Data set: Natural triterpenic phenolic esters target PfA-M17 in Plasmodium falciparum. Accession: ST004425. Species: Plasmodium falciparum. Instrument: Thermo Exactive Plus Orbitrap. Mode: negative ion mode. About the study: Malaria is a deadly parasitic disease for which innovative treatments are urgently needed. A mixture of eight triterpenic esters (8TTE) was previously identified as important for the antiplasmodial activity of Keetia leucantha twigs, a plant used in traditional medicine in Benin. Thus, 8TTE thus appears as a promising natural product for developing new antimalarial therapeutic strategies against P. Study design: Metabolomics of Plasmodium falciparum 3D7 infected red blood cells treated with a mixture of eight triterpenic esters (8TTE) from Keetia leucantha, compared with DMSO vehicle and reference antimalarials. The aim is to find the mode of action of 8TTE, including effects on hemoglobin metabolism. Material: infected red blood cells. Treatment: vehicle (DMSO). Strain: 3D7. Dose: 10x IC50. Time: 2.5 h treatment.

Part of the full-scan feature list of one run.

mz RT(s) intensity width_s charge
454.977 430 6.2e6 14 1
96.970 432 2.4e8 2 -
87.045 435 6.5e6 4 -
96.970 437 2.0e8 3 -
96.970 438 1.9e8 2 -
87.045 438 7.0e6 6 -
87.045 439 6.0e6 2 -
96.970 440 1.8e8 2 -
96.970 441 1.8e8 4 -
96.970 444 1.5e8 3 1
96.970 446 1.4e8 8 -
87.045 450 6.0e6 4 -
96.970 452 4.3e7 2 -
96.970 453 4.0e7 4 -
289.033 454 1.4e7 8 1
96.970 456 3.2e7 2 -
96.970 458 2.9e7 7 -
259.022 458 1.5e7 18 1
304.115 458 9.2e6 7 1
87.045 459 6.3e6 13 -
96.970 459 2.5e7 3 -
229.012 459 9.9e6 8 1
96.970 464 2.0e7 6 -
171.006 468 2.0e7 2 -
197.808 470 6.0e6 5 1
195.811 470 5.1e6 4 1
171.006 471 5.1e7 6 1
89.024 473 7.9e6 2 -
200.098 473 7.4e6 13 -
89.024 474 3.4e7 2 1
89.024 475 5.7e7 2 1
89.024 476 1.0e8 2 1
89.024 476 1.1e8 2 1
89.024 477 1.4e8 3 1
146.046 477 1.2e7 5 1
184.002 477 1.1e7 5 1
89.024 478 1.3e8 2 1
89.024 479 1.1e8 2 1
89.024 479 9.2e7 2 -
89.024 480 7.1e7 2 -
89.024 481 5.5e7 3 -
256.161 488 3.2e7 18 1
87.045 491 5.3e6 4 -
87.045 492 5.9e6 8 -
110.985 493 1.5e7 2 -
200.098 494 8.7e6 30 1
128.035 494 5.8e7 2 1
110.985 494 1.7e7 6 1
144.030 496 6.9e6 4 1
128.035 497 8.1e7 5 1
89.024 499 8.5e6 12 -
89.024 501 8.4e6 4 -
141.017 501 6.8e6 8 -
89.024 503 8.5e6 8 -
96.970 505 5.5e6 3 -
141.017 508 6.8e6 6 -
96.970 508 5.8e6 4 -
203.083 510 7.1e6 7 1
168.991 510 5.2e6 8 1
89.024 516 5.1e6 3 -
247.094 518 1.2e7 6 1
141.017 518 8.9e6 8 -
306.077 525 1.6e8 10 1
613.160 525 6.6e6 8 1
87.045 527 6.9e6 3 -
87.045 532 7.5e6 7 -
103.040 532 5.2e6 6 -
96.970 534 5.3e6 4 -
141.017 535 1.4e7 3 -
87.045 536 7.8e6 4 -
141.017 537 1.4e7 10 -
87.045 540 7.8e6 5 -
96.970 542 5.5e6 15 -
96.970 543 5.2e6 4 -
141.017 545 1.6e7 4 1
103.040 548 5.9e6 2 1
96.970 550 5.0e6 3 -
103.040 551 5.7e6 3 -
141.017 552 1.3e7 2 -
124.984 554 6.0e6 4 -
146.966 555 1.5e7 4 1
87.045 556 5.9e6 4 -
124.984 557 1.2e7 7 -
146.966 558 1.7e7 7 -
141.017 563 1.5e7 3 -
103.040 563 6.6e6 5 -
155.010 564 9.9e6 4 1
87.045 564 7.6e6 3 -
141.017 566 1.8e7 2 -
155.010 566 1.0e7 4 1
87.045 569 8.2e6 7 1
141.017 570 1.9e7 18 1
103.040 570 7.6e6 8 1
249.055 581 7.5e6 7 1
317.058 583 1.7e7 12 1
141.017 585 9.7e6 4 -
169.012 585 5.3e6 6 1
214.182 590 8.6e6 8 -
662.102 597 4.2e7 12 -
662.603 598 6.4e6 11 1
